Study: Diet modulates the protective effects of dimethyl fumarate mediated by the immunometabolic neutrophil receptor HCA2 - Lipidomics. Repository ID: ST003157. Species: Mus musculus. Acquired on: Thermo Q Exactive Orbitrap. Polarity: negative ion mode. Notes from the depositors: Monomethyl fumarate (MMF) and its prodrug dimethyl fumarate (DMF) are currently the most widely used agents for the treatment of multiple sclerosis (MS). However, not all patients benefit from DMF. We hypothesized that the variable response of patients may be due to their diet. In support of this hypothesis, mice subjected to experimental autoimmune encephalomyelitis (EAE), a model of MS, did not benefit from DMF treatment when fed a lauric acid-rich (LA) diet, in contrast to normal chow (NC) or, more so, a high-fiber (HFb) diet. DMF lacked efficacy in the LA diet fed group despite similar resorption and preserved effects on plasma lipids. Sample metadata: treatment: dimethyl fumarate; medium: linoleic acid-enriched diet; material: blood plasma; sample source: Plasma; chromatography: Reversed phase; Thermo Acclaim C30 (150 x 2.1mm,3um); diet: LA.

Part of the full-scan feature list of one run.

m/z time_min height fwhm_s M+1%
1550.843 6.20 1.4e5 10 87
841.501 6.20 1.3e5 16 69
656.886 6.20 8.0e4 61 -
899.507 6.20 6.3e4 20 59
1154.425 6.20 4.6e4 12 -
705.520 6.23 7.4e5 8 40
645.498 6.23 4.0e5 12 39
753.457 6.23 3.3e5 10 39
909.485 6.23 8.8e4 15 45
774.510 6.23 5.2e4 10 -
1045.458 6.23 4.7e4 14 -
1496.885 6.23 4.6e4 12 76
1113.447 6.23 4.3e4 8 -
670.902 6.23 4.3e4 55 -
1086.435 6.23 4.3e4 10 -
821.445 6.23 4.1e4 8 -
806.499 6.23 3.8e4 11 -
737.548 6.26 2.2e5 10 46
672.450 6.26 1.9e5 11 32
1339.705 6.26 1.7e5 11 60
1243.718 6.26 1.0e5 11 62
677.525 6.26 1.0e5 10 37
896.598 6.26 9.7e4 9 -
1737.929 6.26 8.9e4 9 64
818.558 6.26 8.6e4 8 40
876.414 6.26 8.4e4 15 30
808.425 6.26 7.8e4 12 47
977.471 6.26 7.4e4 12 -
1135.706 6.26 6.6e4 13 -
868.462 6.26 6.5e4 9 -
891.466 6.26 6.1e4 9 99
607.462 6.26 5.9e4 11 -
944.400 6.26 5.1e4 19 -
1012.389 6.26 5.0e4 8 -
743.536 6.26 4.0e4 24 -
1311.704 6.26 3.7e4 9 -
586.452 6.30 5.0e5 19 38
740.438 6.30 7.9e4 11 56
949.522 6.30 7.3e4 16 45
850.592 6.30 7.0e4 9 -
714.845 6.30 3.7e4 53 -
818.525 6.34 3.0e5 11 45
886.513 6.34 1.2e5 11 44
648.489 6.34 1.0e5 13 37
607.422 6.34 7.3e4 8 -
534.926 6.34 5.2e4 55 -
628.463 6.34 5.1e4 19 -
901.547 6.34 4.4e4 34 -
738.889 6.34 3.7e4 55 -
1534.848 6.38 7.5e5 10 72
740.510 6.38 3.9e5 10 43
779.472 6.38 2.8e5 15 50
1602.836 6.38 1.6e5 10 70
767.528 6.38 1.5e5 13 40
794.565 6.38 1.3e5 10 46
1670.825 6.38 8.9e4 8 -
1356.764 6.41 8.0e5 11 66
1119.715 6.41 6.0e5 11 62
817.504 6.41 1.9e5 13 -
1424.753 6.41 1.7e5 8 79
619.422 6.41 1.2e5 11 -
911.462 6.41 1.0e5 12 112
637.433 6.41 5.8e4 8 -
764.553 6.41 4.8e4 8 -
717.473 6.41 4.5e4 11 -
555.463 6.44 1.0e6 14 45
735.530 6.44 6.3e5 10 40
675.509 6.44 2.6e5 12 43
623.451 6.44 1.7e5 17 56
782.499 6.44 1.7e5 12 40
897.476 6.44 1.4e5 10 65
1133.695 6.44 1.4e5 8 57
903.464 6.44 1.3e5 13 127
796.514 6.44 1.3e5 14 43
803.518 6.44 1.1e5 10 -
706.432 6.44 9.4e4 21 -
463.416 6.44 8.0e4 12 -
691.439 6.44 7.6e4 12 -
965.465 6.44 7.6e4 19 -
759.426 6.44 6.7e4 21 -
939.492 6.44 6.6e4 10 -
596.409 6.44 6.5e4 18 -
646.473 6.44 6.4e4 16 -
480.414 6.44 6.1e4 31 -
947.505 6.44 5.7e4 16 -
1365.975 6.44 4.3e4 16 -
667.478 6.44 3.7e4 18 -
829.488 6.48 9.7e5 8 44
1388.790 6.48 4.5e5 12 73
925.523 6.48 2.7e5 12 41
1323.709 6.48 1.6e5 10 62
891.682 6.48 8.6e4 12 -
1456.779 6.48 7.9e4 10 -
684.450 6.48 7.8e4 14 -
871.505 6.48 7.5e4 12 -
1471.814 6.48 7.0e4 21 -
1269.733 6.48 6.2e4 12 -
860.417 6.48 6.2e4 12 -
749.546 6.48 5.5e4 8 -
774.418 6.48 4.8e4 18 -
827.414 6.48 4.5e4 25 -
895.402 6.48 4.2e4 25 -
842.406 6.48 3.6e4 23 -
642.439 6.52 8.5e5 10 42
846.402 6.52 4.7e5 10 38
778.414 6.52 4.6e5 10 39
710.427 6.52 4.4e5 10 39
538.403 6.52 3.7e5 12 41
577.452 6.52 3.6e5 10 21
914.390 6.52 2.8e5 10 44
659.430 6.52 2.8e5 10 49
982.378 6.52 2.5e5 10 40
854.499 6.52 2.5e5 12 -
632.410 6.52 2.3e5 8 -
1050.365 6.52 1.4e5 10 57
1118.354 6.52 1.1e5 10 61
630.478 6.52 1.0e5 16 64
1064.381 6.52 9.0e4 8 -
876.482 6.52 6.8e4 14 -
731.535 6.52 6.7e4 14 -
996.393 6.52 6.1e4 10 -
634.408 6.52 6.1e4 8 -
907.535 6.52 4.9e4 14 -
904.361 6.52 4.8e4 16 -
555.444 6.52 4.1e4 14 -
806.877 6.52 3.9e4 48 -
466.938 6.52 3.5e4 35 -
857.518 6.54 1.9e5 16 43
836.373 6.54 7.4e4 12 -
636.462 6.54 6.9e4 16 -
606.390 6.54 5.5e4 16 -
607.395 6.54 5.4e4 12 -
646.857 6.54 4.0e4 34 -
311.202 6.54 3.7e4 28 -
612.467 6.58 8.5e4 8 -
688.538 6.61 5.3e5 10 48
805.488 6.61 3.3e5 12 44
638.441 6.61 1.8e5 12 37
724.514 6.61 1.7e5 10 49
793.504 6.61 1.3e5 12 34
578.419 6.61 1.2e5 13 38
802.531 6.61 1.0e5 8 -
872.547 6.61 8.8e4 15 -
778.531 6.61 4.6e4 8 -
873.475 6.61 4.2e4 10 -
761.546 6.64 7.6e5 11 46
734.544 6.64 4.0e5 10 41
701.525 6.64 2.3e5 9 38
867.520 6.64 1.4e5 10 41
474.362 6.64 1.4e5 8 -
479.411 6.64 1.3e5 52 -
829.534 6.64 1.1e5 17 58
905.521 6.64 1.0e5 11 51
897.521 6.64 8.9e4 11 58
778.569 6.64 8.1e4 8 42
965.509 6.64 8.0e4 11 45
1470.813 6.64 7.0e4 13 -
1101.483 6.64 5.3e4 9 -
1033.496 6.64 5.2e4 9 -
1472.817 6.64 4.1e4 9 -
686.465 6.68 3.3e5 9 -
883.536 6.68 2.3e5 15 49
890.427 6.68 1.6e5 9 32
822.441 6.68 1.3e5 11 48
958.416 6.68 1.2e5 11 -
754.453 6.68 1.1e5 9 -
520.377 6.68 7.4e4 9 -
621.478 6.68 7.4e4 9 -
703.456 6.68 6.2e4 9 -
1094.391 6.68 6.2e4 19 -
846.529 6.68 6.0e4 27 -
700.912 6.68 3.6e4 17 -
600.467 6.71 4.4e5 18 54
1259.747 6.71 2.8e5 9 53
1373.740 6.71 2.0e5 11 66
550.425 6.71 7.0e4 13 44
610.446 6.71 6.7e4 13 -
1026.402 6.71 6.6e4 11 -
1295.726 6.71 4.9e4 9 74
1162.379 6.71 4.5e4 13 -
1305.754 6.74 6.2e5 11 75
922.562 6.74 2.3e5 11 62
1441.727 6.74 1.2e5 9 84
1444.798 6.74 8.7e4 9 97
1509.713 6.74 8.0e4 6 86
990.550 6.74 4.6e4 9 -
503.409 6.76 1.9e5 46 39
901.546 6.76 9.6e4 11 59
639.384 6.76 3.7e4 9 -
830.499 6.79 5.5e5 12 71
687.469 6.79 1.8e5 16 37
852.481 6.79 1.2e5 8 -
766.525 6.79 1.0e5 25 -
920.468 6.79 9.1e4 9 -
1321.694 6.79 8.7e4 9 85
755.456 6.79 5.9e4 15 -
772.514 6.82 2.3e5 29 69
730.510 6.82 1.9e5 9 -
1183.691 6.82 8.2e4 11 -
611.409 6.82 5.3e4 9 -
1059.472 6.86 7.5e5 13 43
1127.459 6.86 5.2e5 13 37
621.437 6.86 5.0e5 11 41
1195.446 6.86 2.7e5 13 59
660.461 6.86 2.2e5 11 -
913.469 6.86 2.0e5 11 -
967.523 6.86 1.6e5 11 -
1263.432 6.86 1.6e5 13 -
845.482 6.86 1.5e5 11 -
1035.510 6.86 1.3e5 11 -
940.486 6.86 1.3e5 11 -
665.464 6.86 1.3e5 11 -
1103.498 6.86 1.3e5 11 -
790.566 6.86 1.3e5 11 -
522.392 6.86 1.3e5 11 -
1331.419 6.86 1.1e5 11 -
1141.475 6.86 1.1e5 13 -
1008.470 6.86 9.7e4 14 -
846.587 6.86 8.4e4 11 54
815.629 6.86 8.0e4 13 -
780.547 6.86 7.2e4 11 -
1117.429 6.86 6.5e4 11 -
1171.489 6.86 5.7e4 11 -
712.493 6.86 5.0e4 30 -
686.521 6.91 1.0e6 11 -
991.485 6.91 8.6e5 13 49
1530.041 6.91 4.8e5 11 -
1394.068 6.91 4.7e5 11 105
732.527 6.91 4.6e5 11 -
1463.060 6.91 4.4e5 14 -
762.508 6.91 3.8e5 14 34
763.562 6.91 3.4e5 13 -
890.516 6.91 3.2e5 14 47
958.503 6.91 2.6e5 14 46
1073.486 6.91 2.0e5 8 -
843.517 6.91 1.8e5 16 55
981.456 6.91 1.7e5 13 -
1532.831 6.91 1.7e5 13 98
709.506 6.91 1.6e5 16 -
777.493 6.91 1.6e5 13 58
1801.991 6.91 1.5e5 16 -
1026.491 6.91 1.4e5 14 -
586.450 6.91 1.4e5 21 -
1005.499 6.91 1.3e5 13 -
831.545 6.91 1.2e5 19 -
818.499 6.91 9.8e4 22 -
866.555 6.91 9.3e4 21 -
983.455 6.91 7.5e4 11 -
870.531 6.91 5.9e4 11 -
529.426 6.91 4.6e4 45 -
1516.835 6.97 8.6e5 11 87
900.526 6.97 5.3e5 14 58
968.513 6.97 3.8e5 8 64
1289.758 6.97 3.2e5 8 67
1439.086 6.97 2.8e5 8 -
1036.502 6.97 2.5e5 11 -
816.541 6.97 2.2e5 21 78
736.522 6.97 1.9e5 22 -
806.496 6.97 1.7e5 16 45
1104.494 6.97 1.5e5 11 -
804.511 6.97 1.1e5 27 -
870.585 6.97 5.9e4 24 -
1191.770 7.01 6.3e5 19 84
969.609 7.01 6.1e5 11 63
790.485 7.01 5.8e5 17 43
718.547 7.01 3.6e5 11 -
858.473 7.01 3.6e5 14 65
1254.765 7.01 3.1e5 11 -
652.456 7.01 2.4e5 11 -
926.460 7.01 2.3e5 17 56
994.448 7.01 1.7e5 17 -
1189.755 7.01 1.6e5 14 71
1062.434 7.01 1.5e5 11 -
776.552 7.01 1.4e5 16 -
1355.674 7.01 9.6e4 13 -
915.599 7.05 1.0e6 11 70
1506.752 7.05 9.4e5 13 68
481.426 7.05 5.7e5 36 -
1574.739 7.05 3.5e5 11 -
966.548 7.05 3.5e5 13 60
984.521 7.05 2.4e5 25 51
1034.536 7.05 2.1e5 11 -
1227.747 7.05 1.8e5 11 74
1305.696 7.05 1.7e5 13 -
1412.789 7.05 1.7e5 8 -
1486.954 7.05 1.6e5 11 -
1102.522 7.05 1.2e5 17 -
892.572 7.05 6.3e4 25 -
749.545 7.10 8.9e5 11 41
916.533 7.10 4.1e5 21 54
689.524 7.10 4.0e5 14 -
1131.750 7.10 2.2e5 11 -
838.541 7.10 1.9e5 11 -
1354.780 7.10 1.8e5 11 84
2175.316 7.10 1.7e5 11 -
792.540 7.10 1.7e5 28 55
871.496 7.10 1.4e5 11 64
737.522 7.10 7.8e4 30 -
1007.471 7.10 6.0e4 14 -
949.513 7.14 8.5e5 14 39
1017.500 7.14 5.4e5 14 46
1446.101 7.14 3.6e5 11 -
1085.487 7.14 3.0e5 16 59
1514.086 7.14 2.3e5 9 93
789.577 7.14 2.0e5 14 57
759.568 7.14 1.7e5 14 -
735.522 7.14 1.7e5 14 -
1650.064 7.14 1.4e5 9 -
712.537 7.14 1.3e5 14 -
803.509 7.14 1.3e5 11 -
1448.107 7.14 1.3e5 11 -
1517.051 7.14 1.3e5 9 92
1449.060 7.14 1.2e5 11 87
925.551 7.14 1.1e5 11 -
1221.461 7.14 1.0e5 29 -
758.537 7.14 9.2e4 32 -
963.528 7.14 7.6e4 22 -
966.498 7.14 7.4e4 14 -
939.484 7.14 7.4e4 14 -
1188.483 7.14 6.1e4 19 -
857.563 7.14 5.9e4 14 -
1099.503 7.14 5.7e4 20 -
1167.701 7.19 1.1e6 11 78
794.498 7.19 4.1e5 11 36
816.501 7.19 3.7e5 16 50
884.489 7.19 2.4e5 16 43
844.513 7.19 2.2e5 11 -
952.475 7.19 1.9e5 16 41
1153.476 7.19 1.8e5 16 49
1052.508 7.19 1.4e5 16 54
1020.463 7.19 1.2e5 16 -
1120.494 7.19 8.3e4 24 -
618.452 7.19 6.6e4 11 -
1034.486 7.19 5.9e4 16 -
531.441 7.19 5.0e4 21 -
1151.706 7.24 9.4e5 14 54
1474.827 7.24 6.9e5 11 89
1127.706 7.24 5.0e5 11 72
1081.700 7.24 4.9e5 11 65
645.511 7.24 4.0e5 11 43
1235.687 7.24 1.9e5 11 62
1542.813 7.24 1.8e5 11 74
1636.057 7.24 1.4e5 11 -
1499.080 7.24 1.4e5 14 107
1219.691 7.24 1.4e5 11 -
1704.046 7.24 1.1e5 11 -
1688.034 7.24 1.1e5 11 134
1464.786 7.24 1.0e5 11 -
1771.031 7.24 9.7e4 11 -
1303.677 7.24 8.7e4 11 -
1569.076 7.24 8.2e4 17 -
1088.450 7.24 7.6e4 14 -
1773.028 7.24 7.3e4 19 -
910.543 7.24 5.5e4 19 -
934.505 7.29 8.5e5 14 46
630.478 7.29 7.8e5 14 38
1002.492 7.29 6.6e5 14 49
1396.794 7.29 5.7e5 17 67
1070.479 7.29 3.8e5 11 49
1138.466 7.29 3.0e5 11 43
1287.743 7.29 2.7e5 14 87
819.518 7.29 2.3e5 25 -
1206.454 7.29 1.7e5 11 61
1552.057 7.29 1.2e5 11 -
924.475 7.29 1.0e5 16 -
798.606 7.29 7.7e4 11 -
1289.451 7.29 7.0e4 14 -
873.671 7.32 1.5e5 14 69
634.446 7.32 7.1e4 11 -
1010.536 7.37 6.7e5 15 59
818.556 7.37 6.1e5 20 49
1078.524 7.37 4.2e5 15 54
656.454 7.37 3.8e5 15 36
815.546 7.37 3.3e5 32 -
760.492 7.37 3.1e5 15 52
1146.510 7.37 2.2e5 15 78
720.444 7.37 1.5e5 15 -
1722.095 7.37 1.5e5 26 -
1578.075 7.37 1.3e5 15 74
888.577 7.37 1.2e5 13 -
1647.064 7.37 1.1e5 18 -
711.544 7.37 9.4e4 25 -
719.488 7.37 9.3e4 17 -
788.432 7.37 8.8e4 13 -
1714.050 7.37 7.8e4 15 126
592.435 7.42 9.1e5 15 37
960.520 7.42 8.5e5 15 56
481.426 7.42 5.1e5 28 36
1028.507 7.42 4.8e5 15 69
771.566 7.42 3.4e5 20 49
1096.493 7.42 3.0e5 21 66
1604.090 7.42 3.0e5 15 97
1672.080 7.42 2.5e5 13 116
1740.067 7.42 2.2e5 15 103
591.465 7.42 1.9e5 18 -
1808.054 7.42 1.8e5 13 101
1164.482 7.42 1.7e5 15 64
927.537 7.42 1.5e5 20 36
503.408 7.42 1.3e5 21 -
1232.467 7.42 1.3e5 15 -
